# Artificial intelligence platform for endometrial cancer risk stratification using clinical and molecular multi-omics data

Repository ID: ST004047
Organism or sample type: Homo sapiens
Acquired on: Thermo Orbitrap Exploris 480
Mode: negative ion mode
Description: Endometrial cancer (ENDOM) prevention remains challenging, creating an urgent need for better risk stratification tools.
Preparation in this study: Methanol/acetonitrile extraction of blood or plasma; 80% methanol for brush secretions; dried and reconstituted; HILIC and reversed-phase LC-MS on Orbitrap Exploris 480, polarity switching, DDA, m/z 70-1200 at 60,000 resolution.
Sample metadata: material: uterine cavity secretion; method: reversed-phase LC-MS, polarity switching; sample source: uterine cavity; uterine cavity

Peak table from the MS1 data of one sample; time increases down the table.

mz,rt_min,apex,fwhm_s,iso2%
103.040,0.21,1.1e6,32,-
78.959,0.28,9.1e5,5,-
74.025,0.31,5.4e5,9,-
78.959,0.35,8.4e5,5,-
78.959,0.43,7.7e5,11,-
74.025,0.44,5.4e5,5,-
115.921,0.45,4.6e5,11,-
236.992,0.57,4.7e6,3,19
332.977,0.57,4.6e5,3,-
301.027,0.58,1.3e6,3,41
400.998,0.58,1.2e6,3,-
318.995,0.58,1.1e6,3,-
343.037,0.58,1.1e6,3,-
359.015,0.58,9.3e5,3,-
194.982,0.58,8.0e5,3,-
187.010,0.58,6.0e5,3,-
483.002,0.60,9.4e5,3,-
407.020,0.60,7.5e5,3,-
396.981,0.60,5.7e5,5,-
586.985,0.60,5.3e5,3,-
504.981,0.60,4.8e5,3,-
489.023,0.60,4.3e5,5,-
507.043,0.60,4.3e5,3,-
478.984,0.61,1.2e6,4,-
560.988,0.61,4.7e5,4,-
529.037,0.62,4.4e6,5,17
611.040,0.62,2.9e6,5,20
127.001,0.62,1.2e6,7,-
857.048,0.62,1.1e6,3,-
511.017,0.62,1.0e6,3,-
791.021,0.62,1.0e6,3,-
141.009,0.62,9.5e5,4,-
873.025,0.62,8.0e5,3,-
347.011,0.62,7.1e5,4,-
939.053,0.62,7.1e5,3,-
937.000,0.62,5.9e5,4,-
429.014,0.62,4.9e5,4,-
1019.004,0.62,4.4e5,3,-
642.991,0.62,4.3e5,3,-
693.043,0.63,2.6e6,3,20
775.045,0.63,1.8e6,3,22
709.019,0.63,1.3e6,4,-
593.020,0.63,9.0e5,3,-
619.019,0.63,8.4e5,3,-
757.026,0.63,7.4e5,3,-
969.035,0.63,6.2e5,3,-
839.029,0.63,5.5e5,3,-
955.027,0.63,5.0e5,3,-
1021.057,0.63,4.8e5,3,-
1043.049,0.64,4.4e6,3,-
555.113,0.64,4.2e6,4,-
977.020,0.64,4.0e6,3,15
637.116,0.64,3.8e6,3,-
719.119,0.64,3.5e6,3,-
1059.023,0.64,3.0e6,3,-
801.122,0.64,3.0e6,3,-
463.010,0.64,2.8e6,5,11
320.997,0.64,2.4e6,3,-
1125.052,0.64,2.2e6,3,-
70.338,0.64,2.1e6,3,-
746.986,0.64,1.9e6,3,-
1141.026,0.64,1.8e6,3,-
79.449,0.64,1.7e6,3,-
623.100,0.64,1.7e6,3,-
705.104,0.64,1.6e6,3,-
582.980,0.64,1.5e6,3,-
545.014,0.64,1.5e6,5,16
627.017,0.64,1.4e6,4,-
828.989,0.64,1.4e6,3,-
287.110,0.64,1.4e6,4,13
910.991,0.64,1.2e6,3,-
373.010,0.64,1.2e6,5,-
533.119,0.64,1.1e6,3,-
537.016,0.64,1.0e6,4,-
455.013,0.64,9.4e5,5,-
369.113,0.64,9.4e5,3,-
675.022,0.64,8.0e5,3,-
291.007,0.64,7.9e5,4,-
701.022,0.64,7.9e5,3,-
88.561,0.64,7.4e5,3,-
965.128,0.64,7.2e5,3,-
451.116,0.64,6.5e5,3,-
273.094,0.64,6.1e5,3,-
899.098,0.64,6.0e5,3,-
951.112,0.64,6.0e5,2,-
1074.996,0.64,5.7e5,3,-
1047.130,0.64,5.5e5,3,-
884.128,0.64,5.2e5,2,-
615.122,0.64,5.0e5,2,-
921.034,0.64,4.9e5,3,-
1092.039,0.64,4.6e5,3,-
1156.999,0.64,4.5e5,2,-
391.107,0.65,3.9e6,4,-
131.083,0.65,3.3e6,5,-
459.095,0.65,2.8e6,4,-
541.098,0.65,2.3e6,4,-
309.104,0.65,1.8e6,5,-
377.092,0.65,1.8e6,4,-
156.991,0.65,1.6e6,4,-
295.089,0.65,7.8e5,3,-
